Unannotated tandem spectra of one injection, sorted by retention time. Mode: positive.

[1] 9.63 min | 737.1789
87.049:34 99.084:51 115.080:52 117.095:100 133.091:52 144.081:37 157.125:41 175.137:56 177.115:44 447.292:50 467.311:34 496.329:38 682.782:34 683.115:62 683.443:40 734.142:67 734.474:45 735.502:100

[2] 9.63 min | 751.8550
87.049:45 99.086:46 115.081:38 117.094:100 137.113:34 157.126:42 166.131:34 175.137:78 177.118:31 389.251:30 447.293:42 476.305:30 563.374:36 621.422:40 679.469:31 697.451:54 697.791:37 737.507:35

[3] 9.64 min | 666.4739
117.095:77 144.081:27 175.136:36 233.178:34 331.210:28 349.186:30 389.249:49 447.286:44 505.330:63 563.375:41 644.097:36 644.435:52 662.959:49 663.069:41 663.435:100 663.767:74 664.104:73 664.439:47

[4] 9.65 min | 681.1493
115.081:31 117.094:35 175.138:43 389.257:31 447.293:31 505.333:27 527.329:22 658.773:100 659.108:90 659.442:41 659.778:23 677.420:21 677.754:48 678.107:67 678.442:61 678.775:40 679.112:20 679.454:63

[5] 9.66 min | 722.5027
87.050:39 99.085:45 108.090:46 115.080:31 117.096:100 133.090:45 157.124:64 175.136:54 177.116:37 447.286:31 668.114:47 668.438:45 673.456:29 719.461:82 719.716:41 719.791:44 719.972:33 720.463:48

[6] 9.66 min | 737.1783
87.049:34 99.084:43 115.080:45 117.095:93 133.089:50 157.126:43 175.136:59 177.116:45 438.295:31 447.290:47 505.332:36 563.377:30 682.796:40 683.117:54 683.445:34 696.465:36 734.139:39 735.502:100

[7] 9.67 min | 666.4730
117.095:64 133.091:34 175.136:45 389.249:54 447.288:42 505.326:36 563.372:26 644.100:100 644.432:75 644.767:55 645.101:29 662.963:66 663.076:40 663.440:95 663.763:37 663.957:26 664.100:41 664.434:37

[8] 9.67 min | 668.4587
115.080:37 117.095:100 157.125:48 175.138:58 349.185:54 389.252:83 418.254:44 447.291:83 476.301:34 505.333:85 534.343:51 563.371:72 621.421:47 644.103:66 644.440:47 644.766:33 666.202:40 666.457:49

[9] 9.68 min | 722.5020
87.050:45 99.085:35 117.095:100 133.090:53 157.127:33 175.138:47 233.178:30 393.215:27 463.291:28 563.374:27 667.445:31 667.792:35 668.111:40 668.444:33 668.775:27 719.461:53 719.793:33 720.458:30

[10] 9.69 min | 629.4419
87.049:22 99.085:18 108.089:18 115.080:23 117.095:61 157.126:24 175.136:31 233.179:14 331.210:17 377.219:14 389.249:28 435.261:16 447.293:24 505.337:24 626.425:18 626.671:38 626.922:30 627.909:100

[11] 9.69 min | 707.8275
87.049:63 89.064:48 115.079:37 117.095:94 133.091:60 157.127:64 175.137:78 177.117:78 377.218:44 405.246:48 417.265:40 424.276:41 653.424:64 653.761:40 704.775:57 705.122:100 705.447:81 705.778:36

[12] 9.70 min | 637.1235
117.096:63 175.135:70 177.115:36 233.179:35 313.200:42 377.216:43 389.253:100 403.252:40 447.296:73 461.292:56 505.333:54 563.377:45 634.087:79 634.416:82 634.748:62 635.091:55 635.156:43 635.418:66

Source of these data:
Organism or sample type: Mus musculus
Mass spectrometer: impact
This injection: latitude and longitude as deposited: 32.84 N, 117.26 W; treatment: uninfected control; infection phase: post; health: healthy; time: day 35 post-infection; material: feces; extract: 50% methanol; method: LC-MS C18 positive ESI, maXis Impact
